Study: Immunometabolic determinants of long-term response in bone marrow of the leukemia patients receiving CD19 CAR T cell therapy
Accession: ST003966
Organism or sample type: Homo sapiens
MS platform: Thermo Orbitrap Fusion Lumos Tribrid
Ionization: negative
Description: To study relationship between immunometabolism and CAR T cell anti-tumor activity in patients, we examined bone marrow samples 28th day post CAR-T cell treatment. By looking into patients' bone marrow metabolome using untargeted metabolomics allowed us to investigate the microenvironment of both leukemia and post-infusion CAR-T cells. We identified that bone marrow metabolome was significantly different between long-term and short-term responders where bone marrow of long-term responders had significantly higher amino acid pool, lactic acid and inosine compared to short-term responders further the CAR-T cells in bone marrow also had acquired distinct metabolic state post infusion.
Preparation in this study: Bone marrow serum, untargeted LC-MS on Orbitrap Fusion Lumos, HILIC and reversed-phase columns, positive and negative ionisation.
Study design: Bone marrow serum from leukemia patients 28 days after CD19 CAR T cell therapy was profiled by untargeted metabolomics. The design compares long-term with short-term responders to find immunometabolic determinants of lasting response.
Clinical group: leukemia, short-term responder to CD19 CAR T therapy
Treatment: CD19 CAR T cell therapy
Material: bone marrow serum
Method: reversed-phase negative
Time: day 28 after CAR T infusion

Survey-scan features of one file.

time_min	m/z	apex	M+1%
11.13	254.987	6.2e5	-
11.13	369.193	3.8e5	-
11.14	302.988	8.2e5	-
11.14	292.985	5.5e5	-
11.14	573.038	3.9e5	-
11.14	587.036	3.4e5	-
11.14	117.019	3.2e5	-
11.14	287.032	3.0e5	-
11.15	387.026	1.3e6	-
11.15	307.019	4.4e5	-
11.15	503.034	4.3e5	-
11.15	455.034	4.0e5	-
11.15	328.986	3.7e5	-
11.15	497.061	3.5e5	-
11.18	433.333	8.9e5	-
11.18	381.337	5.7e5	-
11.18	492.994	3.3e5	-
11.19	525.056	5.2e5	-
11.19	535.401	4.5e5	-
11.19	341.023	4.1e5	-
11.19	228.994	3.9e5	-
11.19	516.993	3.8e5	-
11.19	470.990	3.8e5	-
11.20	270.981	4.5e5	-
11.20	475.040	3.5e5	-
11.20	591.010	3.4e5	-
11.20	322.994	1.1e6	-
11.20	263.012	4.3e5	-
11.20	378.983	3.5e5	-
11.21	463.040	5.4e5	-
11.22	571.003	3.2e5	-
11.23	334.995	1.2e6	-
11.23	491.034	6.1e5	-
11.23	265.010	5.0e5	-
11.23	506.990	3.6e5	-
11.23	185.003	3.4e5	-
11.23	518.990	3.4e5	-
11.23	693.037	3.4e5	-
11.23	208.984	3.3e5	-
11.24	397.030	7.6e5	-
11.24	661.031	5.0e5	-
11.24	541.051	3.8e5	-
11.24	581.044	3.4e5	-
11.24	306.983	3.3e5	-
11.25	561.414	6.6e5	-
11.25	565.447	5.3e5	-
11.25	647.016	3.9e5	-
11.25	572.999	3.4e5	-
11.26	178.296	8.5e5	-
11.28	435.348	6.7e5	-
11.28	266.987	6.6e5	-
11.28	525.037	4.5e5	-
11.30	253.010	4.1e5	-
11.30	675.047	3.7e5	-
11.30	870.549	3.6e5	-
11.31	310.995	6.0e5	-
11.31	211.000	4.9e5	-
11.32	513.416	8.7e5	-
11.32	188.998	6.0e5	-
11.32	293.003	5.5e5	-
11.32	319.039	4.1e5	-
11.33	273.017	1.1e6	-
11.33	343.000	9.7e5	-
11.33	305.023	8.6e5	-
11.33	281.003	8.4e5	-
11.33	257.004	5.7e5	-
11.33	282.981	4.8e5	-
11.33	236.996	4.6e5	-
11.33	319.019	4.6e5	-
11.33	128.997	4.4e5	-
11.33	200.998	4.3e5	-
11.33	402.984	4.1e5	-
11.33	287.032	4.0e5	-
11.33	185.003	3.7e5	-
11.33	383.032	3.7e5	-
11.34	467.015	1.2e6	-
11.34	152.997	7.4e5	-
11.34	439.343	6.8e5	-
11.35	517.390	1.3e6	-
11.35	363.007	1.2e6	-
11.35	445.012	1.1e6	-
11.35	346.995	1.1e6	-
11.35	248.902	9.5e5	-
11.35	331.001	9.3e5	-
11.35	523.022	9.1e5	-
11.35	457.031	7.7e5	-
11.35	461.043	7.6e5	-
11.35	539.035	7.0e5	-
11.35	131.035	5.7e5	-
11.35	159.007	5.4e5	-
11.35	441.037	5.3e5	-
11.35	245.003	5.1e5	-
11.35	205.009	4.9e5	-
11.35	625.013	4.8e5	-
11.35	389.023	4.6e5	-
11.35	591.048	4.5e5	-
11.35	116.996	4.5e5	-
11.35	503.034	4.3e5	-
11.35	557.006	4.3e5	-
11.35	571.003	4.1e5	-
11.35	315.027	4.1e5	-
11.35	134.865	4.0e5	-
11.35	516.993	3.8e5	-
11.36	419.033	1.3e6	-
11.36	501.036	1.2e6	-
11.36	349.011	1.1e6	-
11.36	443.015	1.0e6	-
11.36	483.045	9.3e5	-
11.36	511.040	8.6e5	-
11.36	337.029	7.8e5	-
11.36	425.025	7.7e5	-
11.36	335.014	7.5e5	-
11.36	565.049	7.4e5	-
11.36	543.047	7.1e5	-
11.36	589.032	6.5e5	-
11.36	363.027	6.0e5	-
11.36	256.985	5.5e5	-
11.36	489.037	5.5e5	-
11.36	102.932	5.3e5	-
11.36	451.380	5.2e5	-
11.36	605.027	5.1e5	-
11.36	575.035	4.8e5	-
11.36	625.050	4.8e5	-
11.36	443.034	4.6e5	-
11.36	591.028	4.5e5	-
11.36	597.056	4.5e5	-
11.36	375.026	4.5e5	-
11.36	525.056	4.4e5	-
11.36	221.004	4.4e5	-
11.36	549.000	4.3e5	-
11.36	397.206	4.2e5	-
11.36	469.330	3.7e5	-
11.37	385.010	1.2e6	-
11.37	475.022	1.2e6	-
11.37	333.017	8.4e5	-
11.37	481.030	8.2e5	-
11.37	113.926	8.0e5	-
11.37	128.929	6.7e5	-
11.37	290.988	6.4e5	-
11.37	587.036	6.2e5	-
11.37	551.016	6.2e5	-
11.37	493.050	6.1e5	-
11.37	187.061	6.0e5	-
11.37	255.026	5.7e5	-
11.37	499.040	5.4e5	-
11.37	593.006	4.9e5	-
11.37	271.119	4.9e5	-
11.37	164.997	4.7e5	-
11.37	229.108	4.6e5	-
11.37	160.936	4.5e5	-
11.37	224.998	4.3e5	-
11.37	603.010	4.3e5	-
11.37	439.040	3.9e5	-
11.37	277.010	3.9e5	-
11.37	473.044	3.8e5	-
11.37	330.982	3.5e5	-
11.38	154.993	5.2e5	-
11.38	197.003	5.1e5	-
11.38	515.034	3.6e5	-
11.39	336.992	1.0e6	-
11.40	127.001	6.9e5	-
11.40	449.043	4.5e5	-
11.41	241.010	1.3e6	-
11.41	223.020	6.9e5	-
11.41	599.015	5.2e5	-
11.41	619.043	4.8e5	-
11.41	191.014	4.4e5	-
11.42	403.021	1.1e6	-
11.42	449.024	1.0e6	-
11.42	435.027	9.2e5	-
11.42	439.380	8.4e5	-
11.42	391.020	6.4e5	-
11.42	142.929	6.1e5	-
11.42	212.998	4.9e5	-
11.42	317.023	4.2e5	-
11.42	589.013	4.1e5	-
11.42	651.027	3.9e5	-
11.42	591.010	3.8e5	-
11.43	413.024	9.4e5	-
11.43	257.103	5.3e5	-
11.43	395.033	5.2e5	-
11.43	523.040	4.9e5	-
11.43	547.059	4.8e5	-
11.43	591.048	4.7e5	-
11.43	669.040	4.3e5	-
11.43	573.453	4.1e5	-
11.43	128.997	4.1e5	-
11.43	693.037	4.1e5	-
11.43	421.030	4.0e5	-
11.43	553.032	3.9e5	-
11.44	367.002	1.2e6	-
11.44	133.924	1.2e6	-
11.44	463.022	1.2e6	-
11.44	359.208	1.1e6	-
11.44	324.992	1.1e6	-
11.44	527.035	9.9e5	-
11.44	459.009	9.7e5	-
11.44	136.892	9.7e5	-
11.44	445.031	9.6e5	-
11.44	400.148	9.5e5	-
